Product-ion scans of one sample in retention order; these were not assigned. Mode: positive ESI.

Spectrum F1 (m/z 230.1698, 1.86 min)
95.085 = 30
112.110 = 32
132.106 = 7
140.107 = 35
158.124 = 9
159.914 = 2
171.013 = 7
202.116 = 5
204.019 = 7
211.995 = 12
213.920 = 8
230.172 = 100

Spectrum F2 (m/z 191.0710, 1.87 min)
125.033 = 68
138.041 = 100
155.112 = 18
160.054 = 72
172.080 = 37
174.974 = 28
181.039 = 31
188.967 = 6

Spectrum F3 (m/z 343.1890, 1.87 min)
107.072 = 72
110.068 = 63
163.074 = 46
175.093 = 72
211.108 = 55
213.053 = 36
226.142 = 46
229.152 = 74
230.928 = 61
237.130 = 100
256.176 = 50
306.098 = 55
306.864 = 35
341.250 = 58

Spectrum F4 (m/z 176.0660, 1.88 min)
97.967 = 3
123.031 = 2
141.050 = 4
145.018 = 2
145.052 = 2
154.054 = 20
156.051 = 3
159.077 = 2
163.029 = 4
167.070 = 3
176.069 = 100

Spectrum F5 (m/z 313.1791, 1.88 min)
89.060 = 100
101.060 = 87
133.085 = 97
145.085 = 93
151.097 = 79
163.097 = 28
184.134 = 39
207.122 = 59
232.916 = 23
235.109 = 25
251.148 = 41
252.149 = 27
295.130 = 21
295.204 = 24

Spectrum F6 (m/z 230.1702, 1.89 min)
95.084 = 86
97.109 = 18
112.114 = 78
123.080 = 24
140.106 = 100
141.094 = 12
158.117 = 15
163.068 = 18
188.116 = 26
193.086 = 18
210.945 = 23
212.162 = 26
213.166 = 4

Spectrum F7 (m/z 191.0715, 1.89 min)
132.042 = 18
143.999 = 12
147.046 = 26
162.059 = 7
169.061 = 32
174.959 = 7
191.074 = 100

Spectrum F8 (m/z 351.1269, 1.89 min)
143.116 = 45
159.092 = 60
193.039 = 44
208.055 = 49
212.914 = 57
219.052 = 52
225.211 = 43
226.075 = 68
237.065 = 100
263.078 = 65
281.273 = 47
306.861 = 47
307.112 = 46
349.191 = 77

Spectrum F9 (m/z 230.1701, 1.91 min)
95.083 = 70
96.084 = 18
112.112 = 21
123.086 = 18
140.108 = 100
140.152 = 13
152.059 = 27
158.114 = 42
190.970 = 15
206.976 = 27
211.973 = 20
212.164 = 35
213.917 = 15
222.951 = 19

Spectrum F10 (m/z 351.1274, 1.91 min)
156.075 = 45
173.131 = 38
219.052 = 63
230.921 = 46
236.123 = 52
263.076 = 100
307.104 = 76
308.924 = 37
319.904 = 53
320.149 = 56
332.862 = 40
333.885 = 36
349.152 = 49
349.183 = 42

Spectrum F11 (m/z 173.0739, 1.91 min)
131.928 = 50
162.007 = 100
163.031 = 73

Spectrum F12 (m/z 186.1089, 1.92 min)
84.964 = 22
95.081 = 17
138.988 = 17
140.105 = 100
141.118 = 16
144.000 = 18
162.006 = 15
164.003 = 26
166.979 = 18
179.139 = 17
186.112 = 66

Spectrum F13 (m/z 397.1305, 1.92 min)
219.054 = 4
263.080 = 8
307.105 = 20
351.132 = 100
352.136 = 11

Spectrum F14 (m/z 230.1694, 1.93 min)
95.086 = 100
112.111 = 45
116.984 = 21
123.086 = 17
140.107 = 83
141.090 = 51
159.120 = 21
166.956 = 17
172.089 = 18
184.000 = 22
184.955 = 14
212.003 = 19
212.165 = 18
212.188 = 23

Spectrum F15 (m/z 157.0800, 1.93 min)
84.958 = 4
95.086 = 25
123.081 = 14
126.045 = 11
138.987 = 12
141.078 = 10
152.949 = 8
157.082 = 100

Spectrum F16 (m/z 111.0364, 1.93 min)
79.022 = 56
87.006 = 79
88.022 = 100
91.025 = 63
97.018 = 11
99.010 = 45
100.030 = 39

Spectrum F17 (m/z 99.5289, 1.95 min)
79.018 = 100
80.992 = 86
87.001 = 16
88.019 = 96

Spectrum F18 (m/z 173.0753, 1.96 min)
128.074 = 9
132.003 = 6
144.078 = 9
156.098 = 6
156.978 = 10
173.076 = 100

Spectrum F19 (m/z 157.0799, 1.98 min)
95.085 = 42
102.970 = 16
106.965 = 11
123.076 = 8
133.977 = 24
157.083 = 100

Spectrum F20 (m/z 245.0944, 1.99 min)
86.113 = 10
102.089 = 11
188.127 = 6
207.245 = 3
245.097 = 100

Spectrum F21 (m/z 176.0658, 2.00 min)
100.991 = 1
119.031 = 1
123.037 = 1
132.045 = 5
139.052 = 1
141.047 = 2
141.958 = 1
154.055 = 16
157.968 = 1
158.000 = 1
163.023 = 1
163.061 = 1
167.063 = 1
176.068 = 100

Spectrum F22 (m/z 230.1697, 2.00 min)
95.084 = 20
112.112 = 13
113.111 = 2
123.079 = 3
130.063 = 2
140.105 = 17
141.090 = 8
141.109 = 7
141.128 = 2
158.117 = 4
159.120 = 2
212.169 = 4
212.194 = 2
230.173 = 100

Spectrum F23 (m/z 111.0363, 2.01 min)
79.018 = 100
88.026 = 90
100.031 = 90

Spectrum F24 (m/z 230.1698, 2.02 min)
95.084 = 18
112.111 = 14
123.080 = 9
140.106 = 38
141.092 = 4
141.109 = 3
158.116 = 8
165.007 = 3
173.121 = 2
174.969 = 2
207.075 = 2
211.017 = 2
212.162 = 2
230.173 = 100

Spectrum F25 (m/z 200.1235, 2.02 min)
95.088 = 7
112.110 = 7
154.121 = 100
155.127 = 15
200.126 = 85

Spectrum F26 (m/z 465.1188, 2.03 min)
121.103 = 7
197.036 = 8
263.080 = 17
285.074 = 9
289.115 = 7
314.862 = 11
341.883 = 8
351.132 = 100
352.135 = 23
370.787 = 8
373.113 = 9
393.148 = 9
406.467 = 7
428.847 = 12

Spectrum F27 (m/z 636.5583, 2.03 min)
115.085 = 13
154.052 = 15
176.068 = 100
177.075 = 15
248.131 = 11
260.148 = 9
310.024 = 12
377.122 = 13
388.218 = 11
413.056 = 14
425.207 = 14
426.818 = 9
466.001 = 12
627.184 = 11

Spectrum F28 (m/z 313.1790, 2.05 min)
89.059 = 35
101.060 = 55
107.068 = 11
133.084 = 67
145.085 = 100
146.087 = 8
151.096 = 21
163.098 = 16
171.100 = 11
189.109 = 18
195.121 = 11
207.121 = 34
225.130 = 9
251.151 = 9

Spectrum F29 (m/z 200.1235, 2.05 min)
95.085 = 15
112.111 = 13
154.122 = 100
155.126 = 7
200.127 = 84

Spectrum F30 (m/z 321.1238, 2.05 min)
91.053 = 21
121.078 = 19
136.074 = 100
158.117 = 13
163.030 = 13
178.073 = 24
188.075 = 20
194.126 = 17
233.066 = 14
233.082 = 15
234.129 = 16
277.102 = 28
303.152 = 13
304.154 = 42

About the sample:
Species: Homo sapiens
Instrument: maXis
Method: C18 reverse phase, ESI positive, maXis
Extract: ethanol-water 1:1
Material: facial skin swab
Clinical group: healthy
Data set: Shiseido skin samples
